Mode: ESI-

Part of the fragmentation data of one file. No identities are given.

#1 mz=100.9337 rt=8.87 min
100.934,999; 99.926,901; 100.926,657; 100.946,624

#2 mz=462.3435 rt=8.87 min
399.348,999; 61.988,937

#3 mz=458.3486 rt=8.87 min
458.349,999

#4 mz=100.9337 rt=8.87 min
100.934,999; 80.002,233; 89.024,197; 93.021,76

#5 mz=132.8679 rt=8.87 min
132.868,999

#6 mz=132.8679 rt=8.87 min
132.868,999; 115.921,231

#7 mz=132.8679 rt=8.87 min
132.868,999; 115.921,276

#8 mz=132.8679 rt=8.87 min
132.868,999; 115.921,299

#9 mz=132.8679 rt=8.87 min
132.868,999; 115.921,323

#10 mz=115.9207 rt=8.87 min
115.921,999; 99.926,230

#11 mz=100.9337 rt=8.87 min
100.934,999; 99.926,870

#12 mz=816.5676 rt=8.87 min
816.567,999; 202.079,88
